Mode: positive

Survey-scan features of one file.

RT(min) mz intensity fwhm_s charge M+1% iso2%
0.04 151.956 5.1e0 5 - - -
0.09 155.011 1.8e1 5 - - -
0.09 145.959 1.4e1 5 - - -
0.12 100.516 3.0e0 4 - - -
0.12 157.039 3.0e0 7 - - -
0.13 135.948 1.3e1 4 - - -
0.16 236.939 5.1e0 5 - - -
0.17 155.005 2.7e1 6 - - -
0.17 100.932 3.0e0 5 - - -
0.18 130.971 2.5e1 10 - - -
0.18 143.964 2.0e1 10 - - -
0.19 111.973 5.1e0 5 - - -
0.19 153.947 3.0e0 4 - - -
0.22 142.964 1.5e1 10 - - -
0.25 185.992 1.4e1 9 - - -
0.25 145.930 1.2e1 8 - - -
0.25 159.969 6.1e0 4 - - -
0.31 135.950 8.1e0 5 - - -
0.32 114.960 1.0e1 4 - - -
0.33 143.961 1.8e1 4 - - -
0.33 158.005 8.1e0 11 - - -
0.34 303.878 8.1e0 4 - - -
0.35 145.960 1.6e1 3 - - -
0.35 142.962 1.2e1 6 - - -
0.35 201.011 6.1e0 5 - - -
0.35 146.940 5.1e0 4 - - -
0.38 161.004 5.1e0 4 - - -
0.40 143.961 2.0e1 4 - - -
0.40 102.092 1.6e1 23 - - -
0.40 140.962 6.1e0 7 - - -
0.40 163.965 4.0e0 4 - - -
0.41 115.971 5.1e0 3 - - -
0.41 102.096 1.7e1 10 - - -
0.42 128.957 2.1e1 5 - - -
0.42 112.961 6.1e0 7 - - -
0.43 117.937 1.7e1 8 - - -
0.43 201.013 1.1e1 5 - - -
0.43 156.012 3.0e0 6 - - -
0.44 130.970 2.5e1 15 - - -
0.44 106.993 5.1e0 3 - - -
0.45 145.934 2.0e1 5 - - -
0.46 139.963 1.3e1 4 - - -
0.46 101.043 4.1e0 3 - - -
0.47 114.973 8.8e0 5 - - -
0.47 182.979 8.6e0 4 - - -
0.47 115.964 5.1e0 3 - - -
0.48 111.028 5.1e0 6 - - -
0.49 185.987 1.4e1 7 - - -
0.51 186.961 1.1e1 3 - - -
0.52 155.007 2.2e1 11 - - -
0.53 107.072 8.1e0 2 - - -
0.53 144.967 8.1e0 4 - - -
0.54 135.950 1.2e1 8 - - -
0.54 159.974 7.5e0 6 - - -
0.55 100.953 3.7e0 5 - - -
0.57 163.943 8.1e0 6 - - -
0.57 297.094 6.1e0 3 - - -
0.58 128.956 2.7e1 13 - - -
0.58 117.939 1.9e1 8 - - -
0.59 142.968 1.7e1 6 - - -
0.59 139.021 4.9e0 8 - - -
0.60 184.993 4.1e0 4 - - -
0.60 102.018 4.1e0 3 - - -
0.60 105.962 4.1e0 6 - - -
0.61 182.970 7.1e0 6 - - -
0.62 155.003 2.4e1 4 - - -
0.62 157.993 5.1e0 6 - - -
0.63 107.953 5.1e0 6 - - -
0.65 130.968 2.2e1 10 - - -
0.66 146.170 2.1e1 3 - - -
0.66 155.006 1.8e1 3 - - -
0.66 185.991 1.6e1 5 - - -
0.66 201.010 8.1e0 6 - - -
0.67 128.950 1.7e1 3 - - -
0.69 149.957 2.5e1 4 - - -
0.69 107.074 5.1e0 5 - - -
0.70 270.955 4.3e1 3 - - -
0.70 273.978 4.2e1 4 - - -
0.70 296.947 3.6e1 3 - - -
0.70 105.007 2.6e1 3 - - -
0.70 105.967 1.2e1 3 - - -
0.71 131.043 4.3e1 3 - - -
0.71 100.026 3.8e1 4 - - -
0.71 127.030 3.2e1 2 - - -
0.71 446.823 2.9e1 4 - - -
0.71 171.073 2.5e1 3 - - -
0.71 529.864 2.1e1 3 - - -
0.71 711.759 7.1e0 3 - - -
0.71 102.029 5.1e0 5 - - -
0.72 244.025 4.2e1 4 - - -
0.72 441.887 2.0e1 3 - - -
0.72 387.884 8.2e0 2 - - -
0.73 117.950 2.0e1 3 - - -
0.73 175.046 4.1e0 3 - - -
0.77 594.742 3.9e1 4 - - -
0.77 678.713 3.7e1 2 - - -
0.77 1065.514 2.8e1 4 - - -
0.78 1369.352 3.5e1 4 - - -
0.78 782.646 3.3e1 4 - - -
0.78 1248.414 3.1e1 3 - - -
0.78 1224.421 2.9e1 4 - - -
0.79 866.601 4.4e1 2 - - -
0.79 1249.414 4.2e1 3 - - -
0.79 1135.450 3.6e1 3 - - -
0.79 1537.303 3.4e1 3 - - -
0.79 1494.331 3.0e1 3 - - -
0.85 120.070 3.6e1 3 - - -
0.85 177.072 2.3e1 3 - - -
0.86 521.922 1.7e1 2 - - -
0.86 109.030 1.0e1 3 - - -
0.87 113.002 8.1e0 4 - - -
0.87 495.861 8.1e0 4 - - -
0.88 203.058 2.8e1 4 - - -
0.89 159.053 2.9e1 3 - - -
0.90 457.115 4.4e1 2 - - -
0.90 383.090 2.6e1 4 - - -
0.93 161.096 3.4e1 5 - - -
0.94 115.041 3.5e1 4 - - -
0.94 1125.334 2.2e1 4 - - -
0.94 189.039 2.0e1 5 - - -
0.95 542.129 2.9e1 3 2 41 -
0.95 112.054 2.9e1 2 - - -
0.95 133.062 1.8e1 3 - - -
0.96 136.066 4.4e1 3 - - -
0.96 1081.277 2.6e1 3 - - -
0.96 370.085 2.6e1 4 - - -
0.96 696.724 2.4e1 3 - - -
0.96 381.553 1.5e1 3 - - -
0.96 157.010 1.5e1 6 - - -
0.97 776.116 3.5e1 4 - - -
0.97 777.127 2.9e1 4 - - -
0.97 247.047 2.3e1 11 - - -
0.97 106.054 1.7e1 5 - - -
0.97 807.184 1.0e1 3 - - -
0.98 741.149 2.0e1 3 - - -
0.98 120.071 1.2e1 2 - - -
0.99 531.069 3.1e1 6 - - -
0.99 1201.238 2.5e1 4 - - -
0.99 778.094 9.1e0 3 - - -
1.00 860.116 2.0e1 3 - - -
1.00 861.094 1.3e1 4 - - -
1.01 306.133 5.1e0 3 - - -
1.01 776.106 2.0e1 3 - - -
1.01 102.096 1.5e1 5 - - -
1.01 541.137 1.0e1 2 - - -
1.02 531.069 3.1e1 6 - - -
1.02 128.038 5.1e0 4 - - -
1.03 433.030 2.4e1 6 - - -
1.03 324.009 1.7e1 2 - - -
1.03 175.122 7.1e0 5 - - -
1.03 889.049 7.1e0 5 - - -
1.05 205.948 2.3e1 4 - - -
1.05 603.091 5.1e0 4 - - -
1.06 230.995 1.4e1 4 - - -
1.06 102.056 1.2e1 3 - - -
1.06 172.985 1.1e1 6 - - -
1.07 143.956 5.1e0 5 - - -
1.08 264.031 1.0e1 4 - - -
1.10 396.042 4.3e1 4 1 32 -
1.10 185.008 1.6e1 6 - - -
1.10 136.066 3.7e0 4 - - -
1.11 306.017 1.6e1 5 - - -
1.11 261.049 1.6e1 6 - - -
1.12 277.034 3.7e1 6 - - -
1.12 321.962 2.2e1 4 - - -
1.12 102.093 1.7e1 5 - - -
1.12 361.993 1.4e1 5 - - -
1.12 348.074 2.5e1 3 - - -
1.12 111.048 8.1e0 4 - - -
1.13 486.062 8.1e0 3 - - -
1.13 203.964 5.1e0 4 - - -
1.14 159.951 8.7e0 8 - - -
1.15 363.001 2.1e1 7 - - -
1.15 147.079 1.7e1 9 - - -
1.15 128.033 4.1e0 5 - - -
1.15 105.103 3.0e0 5 - - -
1.17 158.970 1.4e1 5 - - -
1.17 102.056 7.8e0 5 - - -
1.17 134.045 6.1e0 5 - - -
1.18 383.078 2.9e1 4 - - -
1.18 143.038 9.1e0 11 - - -
1.18 142.970 7.1e0 3 - - -
1.19 115.039 1.5e1 6 - - -
1.20 360.144 4.1e0 4 - - -
1.21 203.054 7.1e0 3 - - -
1.21 184.083 5.1e0 7 - - -
1.23 102.091 1.9e1 11 - - -
1.23 396.047 1.8e1 11 - - -
1.23 129.024 1.7e1 5 - - -
1.23 145.055 9.1e0 3 - - -
1.23 158.009 6.1e0 6 - - -
1.24 259.972 8.1e0 6 - - -
1.24 335.079 6.1e0 6 - - -
1.24 205.951 5.1e0 4 - - -
1.24 107.073 4.1e0 5 - - -
1.25 241.990 5.1e0 4 - - -
1.26 128.950 1.6e1 4 - - -
1.26 405.985 4.1e0 7 - - -
1.27 130.053 3.2e1 6 - - -
1.27 112.962 3.0e0 4 - - -
1.28 147.080 1.1e1 6 - - -
1.28 139.992 5.1e0 4 - - -
1.29 275.996 2.9e1 14 - - -
1.29 101.024 1.1e1 5 - - -
1.29 217.948 6.1e0 4 - - -
1.29 128.956 1.9e1 9 - - -
1.29 109.029 5.1e0 3 - - -
1.31 127.041 1.9e1 7 - - -
1.31 143.032 1.0e1 6 - - -
1.31 171.030 6.1e0 4 - - -
1.32 143.961 1.2e1 5 - - -
1.33 113.968 3.2e1 12 - - -
1.33 365.110 1.7e1 5 - - -
1.33 175.117 4.1e0 7 - - -
1.34 107.952 4.1e0 5 - - -
1.34 130.051 1.9e1 6 - - -
1.34 189.041 1.6e1 10 - - -
1.34 135.951 8.1e0 6 - - -
1.34 223.071 6.1e0 5 - - -
1.34 112.971 3.0e0 2 - - -
1.35 394.029 4.1e0 3 - - -
1.36 118.943 5.9e0 5 - - -
1.36 106.998 3.0e0 5 - - -
1.36 103.097 3.0e0 4 - - -
1.39 113.965 2.4e1 3 - - -
1.39 115.038 8.1e0 4 - - -
1.39 145.932 5.1e0 4 - - -
1.40 111.004 4.1e0 4 - - -
1.40 261.960 3.0e0 3 - - -
1.40 268.961 4.1e0 3 - - -
1.41 130.970 1.9e1 6 - - -
1.41 106.051 5.4e0 4 - - -
1.42 102.054 5.1e0 4 - - -
1.42 107.958 3.0e0 5 - - -
1.42 153.078 3.0e0 5 - - -
1.43 104.056 2.7e1 4 - - -
1.43 269.977 1.7e1 4 - - -
1.45 145.058 5.3e0 5 - - -
1.46 256.940 4.1e0 5 - - -
1.46 144.999 3.0e0 6 - - -
1.47 320.155 3.4e1 3 - - -
1.47 102.096 1.6e1 7 - - -
1.48 125.027 4.4e1 3 - - -
1.49 107.073 7.1e0 4 - - -
1.49 106.051 5.1e0 3 - - -
1.50 111.012 4.2e1 3 - - -
1.50 589.069 1.5e1 4 - - -
1.50 202.958 4.1e0 4 - - -
1.51 287.981 2.7e1 4 - - -
1.51 341.939 7.1e0 4 - - -
1.51 381.083 2.2e1 3 - - -
1.51 115.040 1.2e1 5 - - -
1.53 155.977 5.1e0 7 - - -
1.54 189.046 6.6e0 4 - - -
1.55 229.970 6.1e0 4 - - -
1.56 142.964 6.1e0 5 - - -
1.56 107.072 5.1e0 5 - - -
1.57 115.057 4.1e0 5 - - -
1.58 158.968 2.7e1 4 - - -
1.58 139.966 8.6e0 3 - - -
1.59 158.010 7.1e0 5 - - -
1.59 145.931 6.1e0 3 - - -
1.60 102.091 1.4e1 7 - - -
1.60 114.979 4.1e0 4 - - -
1.61 381.080 1.9e1 3 - - -
1.61 155.005 1.8e1 9 - - -
1.61 147.085 3.0e0 2 - - -
1.62 228.970 3.2e1 4 - - -
1.62 102.097 1.8e1 5 - - -
1.62 144.965 3.0e0 4 - - -
1.65 143.963 1.6e1 13 - - -
1.66 107.076 5.1e0 3 - - -
1.67 185.998 7.3e0 6 - - -
1.67 112.962 5.1e0 3 - - -
1.67 396.034 5.1e0 4 - - -
1.67 158.966 3.7e1 6 - - -
1.70 117.939 1.1e1 3 - - -
1.70 396.042 5.4e0 5 - - -
1.71 121.068 1.4e1 7 - - -
1.71 114.963 5.1e0 4 - - -
1.73 275.998 1.3e1 3 - - -
1.73 514.120 1.5e1 6 - - -
1.73 139.973 9.1e0 3 - - -
1.74 158.963 3.3e1 5 - - -
1.74 116.070 3.0e0 4 - - -
1.75 127.038 6.1e0 3 - - -
1.75 172.059 6.1e0 3 - - -
1.76 281.057 8.1e0 4 - - -
1.76 313.583 7.1e0 5 - - -
1.76 193.931 6.1e0 2 - - -
1.78 145.931 1.1e1 8 - - -
1.78 278.575 6.8e0 4 - - -
1.78 135.946 1.3e1 3 - - -
1.80 348.090 1.4e1 3 - - -
1.80 129.018 4.1e0 6 - - -
1.81 514.130 3.8e1 5 - - -
1.81 644.164 1.8e1 4 - - -
1.82 323.087 3.2e1 4 2 28 -
1.83 102.096 1.2e1 6 - - -
1.84 115.969 5.9e0 2 - - -
1.84 153.072 5.1e0 4 - - -
1.84 387.988 7.0e0 5 - - -
1.84 635.175 6.5e0 3 - - -
1.85 114.969 8.3e0 4 - - -
1.85 395.987 6.0e0 4 - - -
1.86 128.956 2.3e1 27 - - -
1.86 145.928 7.3e0 5 - - -
1.88 666.078 4.3e1 2 - - -
1.88 123.047 3.5e1 3 - - -
1.88 213.980 2.7e1 3 - - -
1.88 119.052 2.4e1 5 - - -
1.88 275.571 2.0e1 5 - - -
1.88 245.059 1.5e1 3 - - -
1.88 594.188 7.6e0 2 - - -
1.89 298.570 3.6e1 3 - - -
1.89 322.082 2.2e1 3 - - -
1.89 668.080 9.1e0 2 - - -
1.89 241.159 3.0e1 3 - - -
1.89 189.959 2.7e1 2 - - -
1.89 269.161 2.1e1 3 - - -
1.89 524.197 1.3e1 4 - - -
1.90 217.958 2.1e1 3 - - -
1.90 514.141 4.1e0 5 - - -
1.91 107.069 5.1e0 5 - - -
1.94 169.015 1.9e1 3 - - -
1.94 130.966 1.4e1 5 - - -
1.94 142.051 1.3e1 5 - - -
1.95 229.987 5.1e0 5 - - -
1.96 117.942 8.1e0 6 - - -
1.96 143.985 4.1e0 4 - - -
1.96 141.023 3.0e0 3 - - -
1.97 107.073 6.1e0 3 - - -
1.98 121.072 1.4e1 3 - - -
1.98 100.507 4.1e0 4 - - -
1.99 139.966 8.1e0 4 - - -
2.00 307.084 2.5e1 5 - - -
2.00 128.954 2.1e1 5 - - -
2.00 229.158 1.6e1 6 - - -
2.00 112.964 6.1e0 5 - - -
2.00 102.014 5.1e0 4 - - -
2.01 241.163 2.5e1 3 - - -
2.02 110.023 3.0e0 4 - - -
2.05 258.146 1.0e1 3 - - -
2.05 148.055 4.1e0 3 - - -
2.07 158.966 4.4e1 15 - - -
2.11 111.024 1.1e1 5 - - -
2.11 201.124 4.1e0 4 - - -
2.12 159.957 6.1e0 5 - - -
2.13 102.020 4.1e0 5 - - -
2.14 145.054 4.1e0 5 - - -
2.16 229.990 4.1e0 2 - - -
2.16 114.972 1.1e1 7 - - -
2.16 100.510 6.1e0 3 - - -
2.16 102.014 5.1e0 4 - - -
2.19 128.956 2.2e1 3 - - -
2.19 241.156 7.1e0 5 - - -
2.20 158.969 3.9e1 4 - - -
2.21 102.093 2.2e1 16 - - -
2.22 155.007 3.0e1 6 - - -
2.22 130.972 2.6e1 5 - - -
2.22 150.051 9.1e0 3 - - -
2.22 117.937 9.1e0 11 - - -
2.24 114.975 1.0e1 5 - - -
2.25 112.957 1.1e1 5 - - -
2.26 110.022 3.0e0 4 - - -
2.27 307.080 9.1e0 5 - - -
2.27 111.020 7.1e0 3 - - -
2.27 102.012 4.1e0 5 - - -
2.27 149.028 5.1e0 4 - - -
2.28 147.070 3.0e0 3 - - -
2.29 111.984 6.1e0 6 - - -
2.31 538.140 1.3e1 4 - - -
2.33 111.027 9.1e0 4 - - -
2.33 156.003 7.5e0 3 - - -
2.35 102.095 2.5e1 12 - - -
2.38 107.072 6.1e0 5 - - -
2.38 130.969 3.3e1 12 - - -
2.38 186.965 1.4e1 5 - - -
2.39 111.995 5.1e0 3 - - -
2.42 110.020 6.1e0 4 - - -
2.43 121.082 5.1e0 3 - - -
2.44 128.955 2.4e1 14 - - -
2.44 139.025 6.0e0 4 - - -
2.44 303.900 3.1e0 5 - - -
2.49 130.966 2.6e1 3 - - -
2.51 100.513 6.1e0 8 - - -
2.52 201.013 1.1e1 5 - - -
2.53 128.960 3.0e1 5 - - -
2.54 111.023 2.0e1 12 - - -
2.57 434.159 2.1e1 5 - - -
2.57 452.171 1.2e1 6 - - -
2.57 111.982 9.0e0 6 - - -
2.57 168.086 4.1e0 3 - - -
2.58 117.962 5.1e0 5 - - -
2.59 186.956 1.6e1 6 - - -
2.60 114.969 7.1e0 4 - - -
2.60 112.969 7.7e0 6 - - -
2.60 139.025 7.1e0 4 - - -
2.61 114.975 8.8e0 4 - - -
2.61 137.977 7.1e0 4 - - -
